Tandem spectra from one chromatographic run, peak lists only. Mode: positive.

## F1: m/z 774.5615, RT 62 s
274.272 13
318.300 100
774.559 17

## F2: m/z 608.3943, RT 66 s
91.055 8
149.022 27
205.085 25
239.073 5
274.272 9
279.159 14
296.256 88
313.145 100
330.169 16
335.126 38
591.347 4

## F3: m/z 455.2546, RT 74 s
59.063 39
119.085 6
455.254 100

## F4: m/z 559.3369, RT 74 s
59.062 8
88.112 5
117.099 1
161.130 1
281.178 2
301.141 4
302.145 1
379.175 1
387.302 1
412.325 2
436.905 2
437.155 1
439.054 1
498.161 1
499.153 2
500.212 1
500.230 1
524.355 1
527.400 1
542.322 3
542.433 2
559.342 100

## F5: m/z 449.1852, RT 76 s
59.064 3
83.050 1
117.010 7
147.020 7
149.034 1
159.022 1
165.031 2
179.048 2
211.053 1
213.004 3
243.017 27
305.032 2
361.101 5
371.197 2
387.138 3
417.160 10
432.179 13
432.328 1
449.188 100

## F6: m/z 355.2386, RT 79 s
59.063 100
101.109 6
105.074 11
119.084 24
121.101 11
133.063 19
149.025 32
151.077 11
157.096 7
165.075 11
199.065 6
199.077 6
205.083 13
221.123 27
263.242 12
279.150 17
279.164 19
295.193 15
299.146 8
320.267 11
323.257 33
338.320 22

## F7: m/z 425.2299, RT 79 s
59.058 4
59.066 8
133.063 100
135.081 13
141.091 14
177.126 7
196.124 4
239.144 15
240.151 9
249.108 5
291.160 39
363.178 6
393.300 5
407.352 13
408.260 8
408.340 8

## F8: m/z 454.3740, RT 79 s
59.063 3
88.113 2
89.060 5
104.109 2
133.085 9
177.108 3
279.176 2
283.173 35
353.210 2
365.327 3
383.333 2
393.238 5
413.257 6
413.274 2
413.296 2
419.310 2
422.292 2
436.277 4
436.296 3
437.245 2
437.350 38
454.376 100

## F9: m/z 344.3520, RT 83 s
98.986 2
102.092 1
152.061 2
177.091 2
215.024 3
233.032 2
249.222 2
251.002 3
277.215 4
284.174 2
291.266 2
295.231 6
303.145 1
309.279 10
326.997 2
327.013 2
327.079 32
327.201 3
327.257 7
327.278 2
327.298 2
344.353 100

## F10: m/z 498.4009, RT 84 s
71.087 2
89.056 2
89.063 2
133.085 8
177.109 2
184.073 33
185.078 14
186.078 11
243.232 1
287.256 2
313.274 2
327.203 20
372.966 1
372.986 1
457.324 2
480.200 1
480.293 2
480.338 3
481.267 4
481.308 1
481.374 24
498.398 100

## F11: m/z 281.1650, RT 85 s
149.023 52
150.026 83
151.028 100
206.088 8
207.091 20
281.167 24

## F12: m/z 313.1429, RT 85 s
91.055 84
149.022 100
205.088 30
239.070 8
313.147 52

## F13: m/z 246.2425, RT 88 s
55.057 6
59.062 7
81.073 14
83.088 9
84.996 7
95.087 7
111.043 8
123.080 23
123.092 10
129.052 22
135.079 8
169.083 17
186.085 5
187.105 15
188.006 20
193.122 6
211.135 33
228.223 6
229.109 14
229.145 57
231.104 6
246.243 100

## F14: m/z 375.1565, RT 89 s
59.063 4
88.109 4
97.080 2
133.066 3
133.087 4
141.067 11
142.077 24
157.101 49
173.056 45
225.087 27
274.191 3
292.163 3
294.224 8
315.173 5
326.232 7
326.271 3
343.175 4
357.258 4
358.266 8
375.159 100

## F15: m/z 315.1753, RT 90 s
59.061 4
88.114 4
91.054 19
115.053 11
117.069 100
149.027 5
149.060 7
195.118 4
256.121 9
274.179 10
280.240 6
297.225 7
298.244 23
315.174 92

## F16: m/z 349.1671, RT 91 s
71.063 5
88.116 2
149.027 3
207.154 2
245.074 2
254.914 3
267.161 43
296.915 4
308.185 14
314.283 7
332.293 9
349.172 100

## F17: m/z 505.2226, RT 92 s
59.063 24
133.077 2
363.288 2
363.307 4
364.291 49
364.315 7
386.134 3
389.150 4
391.320 4
408.365 4
425.142 5
445.196 11
473.311 3
487.402 2
488.332 13
488.347 3
505.222 100

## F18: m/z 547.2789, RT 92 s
59.063 8
89.060 2
101.108 2
119.084 9
133.063 4
184.073 11
185.075 5
248.200 6
292.240 4
301.140 3
342.305 2
383.130 2
383.146 5
427.143 3
427.170 3
433.157 3
498.362 2
506.243 3
518.328 8
529.353 3
530.365 9
547.278 100

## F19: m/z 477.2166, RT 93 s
165.030 11
183.041 20
229.002 48
379.108 12
435.171 100
477.212 73

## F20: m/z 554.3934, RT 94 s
184.072 12
478.330 6
496.341 100
554.395 18

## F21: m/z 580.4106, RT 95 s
149.096 5
184.073 35
301.141 14
302.146 15
504.345 4
522.356 100
531.278 17
580.403 28

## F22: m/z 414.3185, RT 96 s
121.063 10
133.085 5
165.092 7
209.115 5
271.153 54
293.168 5
293.182 7
294.181 29
361.318 5
379.314 8
396.300 5
397.212 4
397.296 100
414.324 87

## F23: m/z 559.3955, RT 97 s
59.063 13
88.110 2
89.058 2
119.088 3
133.084 3
134.087 6
177.113 4
281.121 3
281.288 3
283.226 5
370.361 3
372.222 14
373.232 28
374.233 18
411.250 3
412.318 3
457.142 12
498.215 4
499.198 35
500.215 10
542.221 5
559.398 100

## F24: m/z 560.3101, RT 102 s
59.063 2
104.108 1
184.073 3
229.000 1
355.279 2
397.294 3
403.229 2
435.172 1
436.171 3
457.147 1
458.149 3
499.205 3
500.201 13
500.245 2
501.248 12
507.396 2
511.370 2
518.236 1
525.350 1
525.899 2
543.386 8
560.314 100

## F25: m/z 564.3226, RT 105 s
88.113 24
119.084 2
129.054 1
133.065 2
184.072 3
229.002 2
279.125 2
286.308 3
379.107 1
413.189 4
413.210 2
435.168 4
477.201 2
477.221 4
491.231 2
547.274 11
547.374 1
564.318 100

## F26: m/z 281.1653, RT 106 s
121.027 5
122.035 4
123.033 4
149.023 53
150.026 80
151.028 100
205.087 6
206.091 8
207.093 18
281.168 40

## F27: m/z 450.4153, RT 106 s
59.062 4
88.113 82
161.135 4
237.127 8
278.288 22
296.289 20
361.292 15
369.328 6
371.296 8
390.294 6
397.311 4
397.325 6
409.172 6
409.185 10
415.311 25
432.290 16
433.129 4
433.155 49
433.208 6
433.224 22
433.314 6
450.419 100

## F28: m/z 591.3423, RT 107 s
59.063 5
101.066 2
101.110 6
229.003 3
279.096 1
313.170 3
343.190 1
435.169 2
436.168 5
450.335 1
492.257 2
511.445 4
530.143 4
531.180 3
533.341 7
533.368 3
547.206 2
574.409 2
591.342 100

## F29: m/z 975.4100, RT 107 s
457.160 7
499.201 91
975.405 100

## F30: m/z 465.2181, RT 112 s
117.011 4
119.085 6
147.023 5
197.073 5
213.050 11
220.125 26
223.147 7
225.071 6
235.148 100
237.162 24
259.014 16
281.111 9
313.138 14
331.145 53
345.200 6

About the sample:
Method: QTOF positive mode
Run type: pooled QC
Study: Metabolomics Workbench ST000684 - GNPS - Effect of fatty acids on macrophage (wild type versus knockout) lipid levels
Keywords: Metabolomics Workbench, ST000684, MS analysis
